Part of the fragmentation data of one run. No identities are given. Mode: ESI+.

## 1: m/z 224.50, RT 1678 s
205.161	999
149.024	894
219.175	443
220.183	396
159.066	276
165.056	248
217.107	247
209.156	222
129.070	206
141.000	196

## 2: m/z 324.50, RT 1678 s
197.930	999
112.896	620
149.025	488
223.066	376
321.906	350
114.893	344
309.186	319
212.847	300
98.984	283
161.126	259

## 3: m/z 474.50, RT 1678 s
445.113	999
341.018	836
429.087	582
221.083	559
147.064	380
369.118	353
447.114	336
446.118	330
430.087	317
343.011	310

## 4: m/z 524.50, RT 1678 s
281.053	999
503.110	515
504.115	316
282.051	287
519.135	230
505.109	209
326.972	205
520.154	184
283.049	183
147.065	181

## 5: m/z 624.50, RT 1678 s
610.185	999
611.184	585
355.073	523
612.182	501
613.192	193
357.068	152
356.074	135
281.056	112
221.087	109
614.154	97

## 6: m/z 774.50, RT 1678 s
758.225	999
759.213	737
760.225	408
762.205	346
761.225	306
503.104	282
338.690	205
281.050	186
560.514	174
772.357	164

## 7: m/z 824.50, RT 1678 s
802.281	999
112.897	913
334.695	690
642.504	507
356.062	474
520.518	457
510.565	452
322.718	360
564.463	357
281.054	336

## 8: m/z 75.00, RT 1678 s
59.050	999
69.045	375
53.003	180
61.029	147
60.048	88
50.019	62
55.056	58
58.025	49
70.063	45
60.080	38

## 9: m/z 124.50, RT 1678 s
118.087	999
58.065	469
59.049	345
65.038	265
72.080	187
59.073	151
91.054	127
77.039	120
73.066	97
55.055	97

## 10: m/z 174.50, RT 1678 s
149.022	999
141.957	592
163.038	512
97.966	481
84.958	371
56.942	274
170.097	255
171.146	228
167.091	211
161.097	201

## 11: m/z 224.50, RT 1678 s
149.023	999
205.158	887
219.174	316
220.182	290
159.067	269
165.052	242
206.158	219
129.067	214
214.088	212
217.110	202

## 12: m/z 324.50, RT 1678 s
197.927	999
112.897	607
317.117	544
199.171	511
114.892	492
149.021	392
98.986	375
289.214	356
257.249	336
295.114	332

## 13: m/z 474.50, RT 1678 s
445.119	999
341.018	675
429.092	599
447.116	488
446.126	449
207.032	332
221.083	320
430.092	308
369.127	288
342.023	265

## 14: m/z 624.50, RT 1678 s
610.178	999
355.071	873
611.179	638
612.178	548
613.170	253
356.065	246
281.050	213
221.081	177
266.995	176
112.894	147

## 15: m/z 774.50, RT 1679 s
758.219	999
759.226	557
760.232	490
281.049	434
761.221	423
295.097	292
762.251	222
429.077	218
112.894	206
504.107	180

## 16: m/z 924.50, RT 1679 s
112.895	999
336.697	614
908.292	559
906.238	522
472.569	404
910.174	400
114.891	374
636.467	304
355.073	300
600.468	260

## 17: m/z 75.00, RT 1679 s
59.048	999
69.043	279
61.034	163
60.043	136
53.000	70
56.047	65
55.054	61
53.039	53
58.063	38
57.057	38

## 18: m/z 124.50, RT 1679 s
118.085	999
58.064	613
59.048	384
65.038	287
59.071	184
91.053	109
67.052	101
72.937	94
77.038	86
111.081	86

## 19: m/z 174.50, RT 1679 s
141.956	999
149.022	946
97.969	421
143.002	384
163.039	364
159.073	298
170.096	284
135.104	282
151.110	246
84.958	235

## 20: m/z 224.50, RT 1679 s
149.023	999
205.158	990
219.172	389
220.181	339
159.067	304
217.151	264
203.144	256
121.031	255
212.104	248
129.067	247

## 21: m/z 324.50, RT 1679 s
199.168	999
197.926	967
174.990	939
112.895	867
312.304	833
317.118	800
111.118	680
293.874	657
307.250	635
153.065	579

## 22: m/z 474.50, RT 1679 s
445.119	999
341.020	830
429.087	732
221.084	462
369.121	452
446.121	439
447.112	427
342.020	306
430.093	297
459.168	284

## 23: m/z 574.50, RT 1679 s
114.891	999
221.080	971
552.207	886
112.895	881
370.140	725
116.895	652
227.207	603
371.113	529
260.762	527
282.057	502

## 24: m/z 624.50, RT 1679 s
610.183	999
611.180	654
355.070	651
612.185	503
356.066	266
357.061	217
613.172	176
221.084	153
281.049	130
400.988	91

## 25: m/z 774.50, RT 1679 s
759.244	999
758.228	792
760.235	632
281.044	465
429.107	297
503.100	257
112.896	244
221.081	214
763.219	210
658.416	195

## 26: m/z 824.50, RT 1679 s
112.894	999
355.064	846
510.567	846
336.703	824
763.383	824
592.466	726
569.531	712
281.050	567
260.758	546
114.893	522

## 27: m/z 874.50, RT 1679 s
560.468	999
114.891	846
852.260	799
112.897	711
837.437	698
658.416	619
338.684	333
340.684	223
322.713	217
862.273	177

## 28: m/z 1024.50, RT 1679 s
1004.170	999
112.893	602
706.359	466
1006.140	444
1002.237	444
824.232	402
794.343	395
1002.144	333
636.408	265
1020.074	224

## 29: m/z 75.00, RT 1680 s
59.050	999
69.045	289
61.029	138
53.002	115
55.054	78
60.049	77
58.061	59
51.022	56
56.052	54
60.079	45

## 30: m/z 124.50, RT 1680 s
118.085	999
58.065	632
59.048	300
65.037	220
121.030	209
59.071	164
115.075	151
73.064	124
114.088	122
106.063	106

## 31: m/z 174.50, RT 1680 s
149.026	999
97.970	798
141.958	721
143.076	576
155.082	446
171.142	436
56.943	435
158.098	433
115.054	408
77.040	354

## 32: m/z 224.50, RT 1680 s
205.160	999
149.024	990
220.183	438
159.066	350
219.175	320
206.163	292
177.056	273
111.116	253
129.071	245
165.059	217

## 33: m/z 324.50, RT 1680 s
317.111	999
197.928	894
149.020	698
112.893	594
111.116	482
199.169	449
114.890	422
312.251	401
98.982	341
151.091	341

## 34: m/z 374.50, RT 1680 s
355.068	999
266.999	719
149.020	609
371.100	505
73.045	303
356.072	286
268.992	243
199.925	242
281.049	184
357.067	178

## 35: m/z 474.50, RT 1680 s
445.115	999
341.018	831
221.083	489
429.089	426
446.123	397
369.120	358
207.032	337
147.064	305
447.119	291
431.088	281

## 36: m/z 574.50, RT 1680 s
221.082	999
222.084	937
112.893	646
260.757	560
370.119	541
212.845	505
295.097	445
297.101	445
114.893	372
282.053	363

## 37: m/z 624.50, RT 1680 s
355.071	999
610.182	988
611.185	727
356.070	545
221.085	487
612.178	436
357.071	391
281.058	247
415.037	166
613.189	150

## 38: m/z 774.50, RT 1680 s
758.234	999
759.227	628
761.208	229
764.242	199
734.384	195
610.448	192
336.704	180
112.894	176
763.200	172
760.225	172

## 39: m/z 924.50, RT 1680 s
921.996	999
907.270	795
908.276	692
766.306	549
906.237	395
112.896	387
906.306	296
784.320	275
710.378	262
646.459	250

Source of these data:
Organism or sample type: Homo sapiens
Mass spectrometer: TripleTOF 5600+
Method: SWATH positive mode
Material: serum
Clinical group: NASH without carcinoma
Project: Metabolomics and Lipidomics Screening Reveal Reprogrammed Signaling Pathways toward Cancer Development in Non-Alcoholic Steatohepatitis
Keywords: NASH, HCC, Cancer, Metabolomics
